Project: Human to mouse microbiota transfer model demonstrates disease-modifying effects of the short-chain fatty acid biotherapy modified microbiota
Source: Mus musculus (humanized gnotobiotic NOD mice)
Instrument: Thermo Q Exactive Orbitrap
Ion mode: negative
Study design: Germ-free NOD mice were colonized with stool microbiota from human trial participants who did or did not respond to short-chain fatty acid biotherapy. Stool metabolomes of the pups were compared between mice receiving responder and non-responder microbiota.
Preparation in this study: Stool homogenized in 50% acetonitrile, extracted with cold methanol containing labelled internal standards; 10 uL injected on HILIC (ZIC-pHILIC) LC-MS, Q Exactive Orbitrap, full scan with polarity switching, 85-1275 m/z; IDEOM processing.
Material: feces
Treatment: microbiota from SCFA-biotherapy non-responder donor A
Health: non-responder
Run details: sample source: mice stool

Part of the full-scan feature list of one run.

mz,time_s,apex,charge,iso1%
255.0437,627,6.0e5,-,-
317.1239,627,5.9e5,-,-
159.5352,627,5.1e5,-,-
381.0760,627,4.0e5,-,-
149.0714,627,2.4e5,-,-
208.0725,627,2.2e5,-,-
215.0756,627,2.2e5,-,-
205.0353,628,1.5e6,-,-
134.0491,628,8.9e5,-,-
338.1103,628,5.7e5,-,-
87.0087,628,3.9e5,-,-
347.1138,628,3.1e5,-,-
141.0557,628,2.9e5,-,-
258.1458,628,2.2e5,-,-
266.0783,628,2.0e5,-,-
383.0694,629,2.4e6,2,37
191.0128,629,8.0e5,-,-
287.1026,629,6.4e5,-,-
335.1331,629,5.4e5,-,-
120.0503,629,3.7e5,-,-
152.0358,629,3.6e5,-,-
274.0468,629,3.5e5,-,-
334.1141,629,3.4e5,-,-
189.0769,629,3.1e5,-,-
217.0825,629,2.9e5,-,-
364.1264,629,2.7e5,-,-
150.0173,629,2.4e5,-,-
320.0978,629,2.1e5,-,-
283.0943,630,1.5e6,1,14
396.1888,630,1.3e6,1,22
133.0505,630,1.1e6,-,-
285.1093,630,9.0e5,-,-
181.5720,630,7.3e5,-,-
767.1456,630,6.8e5,-,-
263.0656,630,5.1e5,-,-
487.3048,630,3.9e5,-,-
153.0302,630,2.9e5,-,-
309.0599,630,2.7e5,-,-
195.0393,630,2.5e5,-,-
384.1289,630,2.4e5,-,-
418.1704,630,2.1e5,-,-
173.0456,630,8.0e5,-,-
527.1603,630,6.4e5,1,34
345.0798,630,4.8e5,-,-
180.0444,630,4.0e5,-,-
339.1553,630,3.2e5,-,-
177.0768,630,3.1e5,-,-
224.0550,630,2.6e5,-,-
358.1140,630,2.4e5,-,-
464.1338,630,2.0e5,-,-
127.0400,631,8.5e5,-,-
237.0905,631,7.1e5,-,-
465.2351,631,5.2e5,-,-
328.1516,631,3.5e5,-,-
232.1139,631,3.3e5,-,-
368.1457,631,3.2e5,-,-
155.0349,632,8.3e5,-,-
165.0027,632,5.1e5,-,-
484.2880,632,3.1e5,-,-
245.1141,632,2.9e5,-,-
563.1396,632,2.7e5,-,-
216.0597,632,2.4e5,-,-
108.0454,632,2.4e5,-,-
361.0939,632,2.4e5,-,-
315.0937,632,2.2e5,-,-
365.1343,632,2.1e5,-,-
184.0613,633,2.0e6,-,-
370.0598,633,5.8e5,-,-
186.0408,633,3.9e5,-,-
314.0877,633,3.4e5,-,-
191.0200,633,3.3e5,-,-
199.0976,633,2.7e5,-,-
387.1399,633,2.2e5,-,-
94.9805,634,1.8e6,-,-
329.1352,634,3.9e5,-,-
207.9920,634,3.5e5,-,-
103.0400,634,3.2e5,-,-
403.1235,634,3.0e5,-,-
301.1048,634,2.9e5,-,-
386.1322,634,2.2e5,-,-
121.0406,634,2.1e5,-,-
252.0989,635,2.3e6,1,15
331.0128,635,1.6e6,1,17
180.0525,635,1.5e6,-,-
537.1238,635,9.6e5,-,-
357.1427,635,5.0e5,-,-
478.1122,635,3.8e5,-,-
768.1472,635,2.9e5,-,-
246.9893,635,2.7e5,-,-
441.1021,635,2.6e5,-,-
229.1081,635,2.6e5,-,-
346.1139,635,2.3e5,-,-
227.0388,636,3.9e5,-,-
365.0806,636,2.7e5,-,-
318.1191,636,2.7e5,-,-
351.1553,636,2.6e5,-,-
313.1052,636,2.5e5,-,-
227.1035,636,2.4e5,-,-
430.1343,636,2.3e5,-,-
254.1150,636,2.3e5,-,-
243.1237,637,1.6e6,-,-
399.0821,637,7.5e5,-,-
243.0175,637,5.6e5,-,-
145.0505,637,5.4e5,-,-
250.0718,637,2.4e5,-,-
329.0851,637,2.2e5,-,-
268.0595,638,6.4e5,-,-
229.0827,638,5.9e5,-,-
260.1137,638,5.9e5,-,-
121.0582,638,5.0e5,-,-
333.0286,638,3.0e5,-,-
235.0461,638,2.9e5,-,-
345.1301,638,2.6e5,-,-
297.5377,638,2.4e5,-,-
239.1032,638,2.1e5,-,-
430.0656,638,2.1e5,-,-
167.0019,639,7.2e5,-,-
221.0125,639,5.6e5,-,-
228.9317,639,3.6e5,-,-
100.9821,639,2.3e5,-,-
314.1241,639,2.3e5,-,-
309.1453,639,2.2e5,-,-
204.0512,640,2.2e6,-,-
149.0454,640,1.5e6,-,-
162.0771,640,1.0e6,-,-
209.1028,640,5.5e5,-,-
208.0284,640,3.7e5,-,-
150.0558,640,2.6e5,-,-
219.1754,640,2.3e5,-,-
409.1249,640,1.0e6,1,20
157.0617,640,8.1e5,-,-
258.0616,640,6.7e5,-,-
306.1195,640,4.1e5,-,-
342.1306,640,4.0e5,-,-
244.1284,640,3.4e5,-,-
164.0022,640,3.3e5,-,-
213.0990,640,3.3e5,-,-
213.0769,640,2.8e5,-,-
266.0663,640,2.5e5,-,-
323.1255,640,2.2e5,-,-
138.0196,640,2.0e5,-,-
325.1147,641,2.1e6,-,-
595.1295,641,1.4e6,-,-
331.1178,641,9.0e5,-,-
327.1197,641,5.2e5,-,-
189.0878,641,5.2e5,-,-
330.1669,641,3.6e5,-,-
400.1244,641,3.0e5,-,-
347.1458,641,3.0e5,-,-
320.0982,641,2.7e5,-,-
303.1446,641,2.7e5,-,-
200.0926,641,2.6e5,-,-
303.0718,642,1.2e6,-,-
339.0719,642,1.2e6,-,-
297.0361,642,8.9e5,-,-
278.0771,642,3.2e5,-,-
315.1202,642,3.0e5,-,-
303.0541,642,2.6e5,-,-
217.0358,643,3.4e5,-,-
411.2026,643,3.0e5,-,-
151.0398,644,1.7e6,-,-
274.0931,644,1.6e6,-,-
297.0613,644,1.5e6,2,28
180.9812,644,1.5e6,-,-
114.0559,644,1.3e6,-,-
123.9020,644,1.2e6,-,-
238.0721,644,1.0e6,-,-
389.1558,644,9.0e5,-,-
215.0827,644,9.0e5,-,-
342.1493,644,8.1e5,-,-
322.0926,644,6.9e5,-,-
209.0545,644,5.7e5,-,-
463.0872,644,4.8e5,-,-
206.9499,644,3.7e5,-,-
180.0662,644,3.5e5,-,-
356.0980,644,3.4e5,-,-
270.1101,644,3.3e5,-,-
242.0224,645,2.2e6,-,-
206.1027,645,1.4e6,-,-
142.5427,645,8.7e5,-,-
293.1139,645,6.1e5,-,-
273.1100,645,4.8e5,-,-
259.0456,645,4.5e5,-,-
273.1338,645,4.2e5,-,-
169.0176,645,3.9e5,-,-
363.1273,645,3.7e5,-,-
93.0450,645,3.6e5,-,-
325.1400,645,3.5e5,-,-
111.0198,645,3.4e5,-,-
108.0453,645,3.3e5,-,-
100.9821,645,2.7e5,-,-
326.1177,645,2.7e5,-,-
123.0324,645,2.5e5,-,-
206.0721,646,1.6e6,-,-
164.0646,646,1.5e6,-,-
434.0756,646,5.7e5,-,-
290.0027,646,5.5e5,-,-
263.0227,646,5.2e5,-,-
333.1303,646,5.1e5,-,-
155.0098,646,4.9e5,-,-
286.1087,646,4.4e5,-,-
123.0450,646,4.0e5,-,-
239.0231,646,3.8e5,-,-
136.0401,646,3.7e5,-,-
144.0451,646,3.5e5,-,-
94.0297,646,3.5e5,-,-
298.1054,646,3.1e5,-,-
250.0099,646,2.7e5,-,-
282.0289,647,2.4e6,-,-
160.0401,647,2.3e6,-,-
214.0826,647,5.3e5,-,-
398.0541,647,4.8e5,-,-
310.0924,647,4.8e5,-,-
428.1185,647,4.3e5,-,-
334.0600,647,3.9e5,-,-
124.0164,647,3.2e5,-,-
332.1200,647,2.9e5,-,-
269.0422,648,2.4e6,1,16
370.1135,648,2.3e6,-,-
268.0202,648,1.9e6,-,-
166.0545,648,1.7e6,-,-
435.0803,648,1.2e6,-,-
169.0506,648,1.1e6,-,-
237.0981,648,9.6e5,-,-
438.1035,648,9.0e5,-,-
232.0723,648,5.5e5,-,-
153.0291,648,5.2e5,-,-
392.0978,648,5.2e5,-,-
197.0564,648,5.2e5,-,-
308.0789,648,4.9e5,-,-
185.0567,648,4.6e5,-,-
118.0295,648,4.2e5,-,-
96.9598,648,4.1e5,-,-
384.0933,648,4.0e5,-,-
130.0508,648,3.9e5,-,-
215.1032,648,3.4e5,-,-
116.0352,648,3.1e5,-,-
188.0352,649,1.2e6,-,-
248.0774,649,1.1e6,-,-
244.0192,649,8.2e5,-,-
338.1100,649,7.3e5,-,-
596.1324,649,5.1e5,-,-
339.0921,649,4.5e5,-,-
315.0865,649,4.3e5,-,-
262.0034,649,3.7e5,-,-
283.0678,649,3.3e5,-,-
92.0652,649,3.0e5,-,-
206.0195,650,1.5e6,-,-
147.0319,650,1.1e6,-,-
451.2198,650,1.1e6,-,-
496.1073,650,6.7e5,-,-
250.0387,650,6.3e5,-,-
476.1188,650,5.3e5,-,-
256.2362,650,5.0e5,-,-
432.0596,650,4.8e5,-,-
140.0494,650,4.0e5,-,-
457.0618,650,3.9e5,-,-
165.0660,650,3.8e5,-,-
288.0715,650,3.4e5,-,-
199.0722,650,3.0e5,-,-
398.1084,650,2.8e5,-,-
187.0611,650,1.7e6,-,-
271.0957,650,9.2e5,-,-
365.0988,650,7.2e5,-,-
225.0768,650,6.8e5,-,-
264.0737,650,6.5e5,-,-
194.0566,650,6.4e5,-,-
225.1060,650,6.2e5,-,-
134.0610,650,6.1e5,-,-
114.0195,650,3.2e5,-,-
288.1091,651,1.2e6,-,-
318.0829,651,6.0e5,-,-
371.1170,651,5.1e5,-,-
535.1536,651,5.1e5,-,-
255.0982,651,4.4e5,-,-
329.1022,651,4.3e5,-,-
190.0722,651,4.2e5,-,-
170.0456,651,3.9e5,-,-
128.0717,651,3.4e5,-,-
140.0353,651,2.8e5,-,-
396.1873,651,2.5e5,-,-
474.1258,652,9.5e5,-,-
329.0476,652,7.6e5,-,-
279.1086,652,7.3e5,-,-
257.1144,652,4.3e5,-,-
157.0134,652,3.2e5,-,-
180.0777,652,3.1e5,-,-
146.0458,653,1.0e6,-,-
276.0978,653,6.5e5,-,-
261.0613,653,5.9e5,-,-
152.0249,653,2.9e5,-,-
184.0331,653,2.9e5,-,-
328.1516,653,2.5e5,-,-
351.0556,654,1.7e6,-,-
289.0556,654,1.6e6,-,-
433.0882,654,6.0e5,-,-
207.0862,654,5.2e5,-,-
223.0828,654,4.4e5,-,-
216.0512,654,3.5e5,-,-
355.1501,654,3.5e5,-,-
277.2170,654,3.4e5,-,-
235.0279,654,3.3e5,-,-
196.0288,654,3.2e5,-,-
220.0724,654,3.1e5,-,-
303.1201,654,2.7e5,-,-
150.0559,654,2.7e5,-,-
330.1670,654,2.7e5,-,-
382.1364,655,4.1e5,-,-
272.1255,656,1.4e6,-,-
304.1037,656,7.1e5,-,-
242.0667,656,3.8e5,-,-
211.0614,656,3.1e5,-,-
194.0935,656,3.1e5,-,-
358.1137,656,2.3e5,-,-
323.0776,657,5.8e5,-,-
150.0420,657,4.2e5,-,-
182.0572,657,3.3e5,-,-
114.9362,657,2.8e5,-,-
350.0713,657,2.7e5,-,-
241.1193,657,2.3e5,-,-
277.0780,657,2.1e5,-,-
175.0246,658,8.7e5,-,-
387.1079,658,3.6e5,-,-
351.1558,658,3.2e5,-,-
202.0358,658,3.0e5,-,-
390.1516,658,2.6e5,-,-
463.0871,658,2.4e5,-,-
254.1031,659,7.3e5,-,-
282.0841,659,3.3e5,-,-
316.1033,659,3.1e5,-,-
298.1054,659,3.0e5,-,-
315.1200,659,2.8e5,-,-
186.0488,659,2.7e5,-,-
309.1456,660,3.9e5,-,-
189.0769,660,3.5e5,-,-
193.0505,660,3.1e5,-,-
345.1302,660,3.0e5,-,-
111.0451,660,2.7e5,-,-
255.0871,660,2.5e5,-,-
248.0179,660,2.3e5,-,-
314.1231,660,2.1e5,-,-
256.0939,660,7.4e5,-,-
115.0036,660,6.7e5,-,-
397.1608,660,6.0e5,-,-
181.0871,660,3.4e5,-,-
321.1177,660,2.4e5,-,-
310.0181,660,2.3e5,-,-
221.0784,660,2.2e5,-,-
129.0193,660,2.1e5,-,-
283.0937,661,4.5e5,-,-
131.0906,661,3.9e5,-,-
163.0400,661,3.9e5,-,-
373.1755,661,3.8e5,-,-
251.0229,661,2.5e5,-,-
367.1506,661,2.4e5,-,-
213.0521,661,2.3e5,-,-
232.0282,661,2.2e5,-,-
176.0563,662,1.3e6,-,-
120.0504,662,4.1e5,-,-
214.0450,662,2.7e5,-,-
429.0984,662,2.1e5,-,-
137.1045,663,2.1e6,-,-
211.0723,663,4.9e5,-,-
144.0302,663,3.8e5,-,-
298.0561,663,2.4e5,-,-
373.0752,663,2.3e5,-,-
376.1607,663,2.2e5,-,-
224.0587,664,4.3e5,-,-
137.0243,664,2.9e5,-,-
273.0868,664,2.9e5,-,-
191.0198,664,2.7e5,-,-
291.1084,664,2.6e5,-,-
278.0893,664,2.4e5,-,-
381.1304,664,2.1e5,-,-
203.0561,665,2.0e6,1,7
182.0128,665,6.3e5,-,-
301.1405,665,4.4e5,-,-
241.0829,665,4.1e5,-,-
181.0600,665,3.0e5,-,-
212.0928,665,2.5e5,-,-
309.0596,665,2.1e5,-,-
276.0735,666,1.4e6,-,-
218.0667,666,1.3e6,-,-
204.0302,666,8.6e5,-,-
347.1137,666,8.3e5,-,-
565.1180,666,3.2e5,-,-
259.0711,666,3.0e5,-,-
198.0402,666,2.7e5,-,-
329.0848,666,2.4e5,-,-
431.1179,666,2.1e5,-,-
236.0675,666,2.1e5,-,-
181.0717,666,2.1e5,-,-
176.0641,666,2.0e5,-,-
360.1418,667,1.0e6,-,-
307.1048,667,9.8e5,-,-
174.0772,667,5.4e5,-,-
234.0522,667,3.9e5,-,-
342.1180,667,3.2e5,-,-
127.8973,667,2.2e5,-,-
230.0760,668,6.9e5,-,-
